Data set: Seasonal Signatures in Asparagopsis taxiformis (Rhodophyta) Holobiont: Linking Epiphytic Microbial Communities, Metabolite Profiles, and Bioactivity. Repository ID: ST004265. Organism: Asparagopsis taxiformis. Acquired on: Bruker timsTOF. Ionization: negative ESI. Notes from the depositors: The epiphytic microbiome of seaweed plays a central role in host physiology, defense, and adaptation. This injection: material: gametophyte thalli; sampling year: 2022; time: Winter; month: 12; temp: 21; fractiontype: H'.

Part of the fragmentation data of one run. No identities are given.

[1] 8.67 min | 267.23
        MZ         RA
    206.16         46
    267.23        100

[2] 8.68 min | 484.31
        MZ         RA
    115.02         36
    312.29        100

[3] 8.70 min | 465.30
        MZ         RA
    126.91          1
    389.26          5
    405.28          1
    407.27         13
    465.30        100

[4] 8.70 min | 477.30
        MZ         RA
    126.91          2
    301.22          2
    477.30        100
    477.36         11

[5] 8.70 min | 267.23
        MZ         RA
    206.16         33
    267.23        100

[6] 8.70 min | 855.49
        MZ         RA
    126.91          7
    219.06          7
    491.32          6
    553.30          8
    853.47          9
    855.49        100

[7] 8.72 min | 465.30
        MZ         RA
    126.91          2
    389.26          8
    405.29          3
    407.26         14
    465.30        100

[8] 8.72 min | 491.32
        MZ         RA
    279.71         19
    491.30         20
    491.32        100

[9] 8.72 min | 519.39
        MZ         RA
    473.38        100

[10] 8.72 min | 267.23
        MZ         RA
    267.23        100

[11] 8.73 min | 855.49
        MZ         RA
    126.90          5
    491.32          5
    853.48         12
    855.42          6
    855.50        100

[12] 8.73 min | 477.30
        MZ         RA
    477.31        100
    477.37         13

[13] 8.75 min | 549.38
        MZ         RA
    113.06          6
    172.84          5
    216.83          7
    229.18        100
    229.21          6
    230.18         15
    319.19         15

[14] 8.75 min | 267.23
        MZ         RA
    266.89         11
    267.23        100

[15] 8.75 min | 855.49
        MZ         RA
    126.91         26
    318.22          9
    853.47         11
    855.49        100

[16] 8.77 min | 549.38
        MZ         RA
    229.18        100
    255.23         10
    309.14         11
    319.19          9
    319.20         13
    320.20         11
    549.39         10

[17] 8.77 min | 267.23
        MZ         RA
    267.23        100

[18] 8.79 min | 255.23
        MZ         RA
    254.22         13
    255.22         13
    255.23        100

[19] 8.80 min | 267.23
        MZ         RA
    267.21         19
    267.23        100

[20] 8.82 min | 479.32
        MZ         RA
    126.91          2
    408.28          2
    479.32        100

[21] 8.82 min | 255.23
        MZ         RA
    255.17         18
    255.23        100
    255.25         14

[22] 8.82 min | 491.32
        MZ         RA
    491.32        100

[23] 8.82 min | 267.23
        MZ         RA
    267.23        100

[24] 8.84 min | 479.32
        MZ         RA
    479.32        100

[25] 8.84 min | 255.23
        MZ         RA
    255.23        100

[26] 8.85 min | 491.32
        MZ         RA
    491.32        100

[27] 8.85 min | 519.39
        MZ         RA
    473.38        100

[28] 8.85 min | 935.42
        MZ         RA
    112.99         15
    126.90         83
    160.46         16
    935.42        100

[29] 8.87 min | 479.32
        MZ         RA
    303.55          3
    477.30          4
    479.32        100
    479.68          3

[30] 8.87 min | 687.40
        MZ         RA
    149.06         48
    167.07        100
    253.09         44
    255.23         85
    403.16         32
    491.32         27
    641.39         81
    641.57         28
    642.39         19

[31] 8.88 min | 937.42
        MZ         RA
    126.91         28
    856.48         12
    935.42         49
    937.42        100

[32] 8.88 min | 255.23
        MZ         RA
    254.22         10
    255.23        100

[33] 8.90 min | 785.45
        MZ         RA
    126.90         11
    457.28          3
    510.56          4
    527.23          3
    783.47          6
    785.45        100

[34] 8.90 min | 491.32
        MZ         RA
    320.43          6
    491.32        100

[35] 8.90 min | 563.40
        MZ         RA
    229.18        100
    230.19         13
    255.23         16
    256.24         10
    309.14          8
    319.20         15
    333.21         38
    334.21         18
    545.81          8

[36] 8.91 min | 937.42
        MZ         RA
    126.90         35
    225.01         18
    935.42         56
    937.42        100

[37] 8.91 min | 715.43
        MZ         RA
    126.91         10
    137.10         14
    163.08         25
    179.06          7
    181.09        100
    182.09          9
    253.09          7
    255.23         67
    256.24         13
    399.17         11
    417.18         14
    491.33         13
    492.33          8
    655.41         28
    656.41          8

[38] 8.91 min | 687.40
        MZ         RA
    149.06         36
    167.07         52
    255.23        100
    284.26         41
    403.16         33
    491.32         55
    609.37         34
    639.32         30
    641.39         78
    641.58         39
    642.39         35

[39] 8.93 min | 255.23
        MZ         RA
    237.22          1
    255.21          1
    255.23        100

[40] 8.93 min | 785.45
        MZ         RA
    126.91         15
    161.05          3
    255.23          4
    521.76          3
    783.48          4
    785.45        100
    785.50          7

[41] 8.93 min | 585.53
        MZ         RA
    255.23        100
    256.24         13

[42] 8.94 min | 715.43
        MZ         RA
    126.91         12
    137.10         14
    163.08         35
    181.09        100
    182.09         14
    183.10         13
    253.09         18
    255.23         90
    256.24         20
    417.18         22
    418.18          8
    491.33         21
    655.40         34
    656.42         14

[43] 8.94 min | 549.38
        MZ         RA
    126.91          3
    215.17          4
    229.18        100
    230.19         10
    255.23          4
    319.20         12
    320.20          3
    549.38         12

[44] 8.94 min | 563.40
        MZ         RA
    229.18         24
    230.19          4
    243.20         17
    244.20          7
    255.23        100
    256.24         30
    305.20          4
    305.25          9
    306.26          5
    309.14          8
    319.20          6
    333.21         10
    337.26          4
    525.76          4
    563.39          8

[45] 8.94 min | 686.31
        MZ         RA
    167.07         50
    255.23         50
    405.30         31
    641.58         31
    686.50        100

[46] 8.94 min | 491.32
        MZ         RA
    126.91         16
    491.28         13
    491.32        100

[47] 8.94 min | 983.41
        MZ         RA
    126.91        100
    855.49         19
    983.41         95

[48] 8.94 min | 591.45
        MZ         RA
    255.23         24
    284.50         16
    591.45        100

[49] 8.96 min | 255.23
        MZ         RA
    237.22          1
    255.23        100

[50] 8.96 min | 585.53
        MZ         RA
    255.23        100
    256.24         13

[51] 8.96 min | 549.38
        MZ         RA
    183.18          3
    229.18        100
    230.19         15
    319.20         13
    549.38          5

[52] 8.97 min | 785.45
        MZ         RA
    126.91         13
    255.23          8
    785.45        100
    785.51          8

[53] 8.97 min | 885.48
        MZ         RA
    255.23        100
    256.24         11
    885.49          5

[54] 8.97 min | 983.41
        MZ         RA
    126.91         54
    127.00         14
    855.47         20
    983.40        100

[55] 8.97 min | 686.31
        MZ         RA
    126.91         41
    167.07         22
    255.23         48
    641.39         22
    686.51        100

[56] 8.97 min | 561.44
        MZ         RA
    243.20          4
    255.23        100
    256.24         14
    305.25          7
    333.21          3

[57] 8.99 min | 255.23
        MZ         RA
    237.22          1
    255.23        100
    255.25          1

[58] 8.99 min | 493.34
        MZ         RA
    255.23          1
    363.19          1
    433.26          1
    493.34        100

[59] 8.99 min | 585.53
        MZ         RA
    255.23        100
    256.24         15

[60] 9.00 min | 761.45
        MZ         RA
    255.23          9
    761.45        100
    761.49         14

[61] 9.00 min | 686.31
        MZ         RA
    686.50        100

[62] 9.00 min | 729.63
        MZ         RA
    126.91          8
    255.23        100
    256.24         13
    281.25          3

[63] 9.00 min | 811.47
        MZ         RA
    126.91        100
    250.19         23
    337.28         17
    641.39         35
    811.47         86
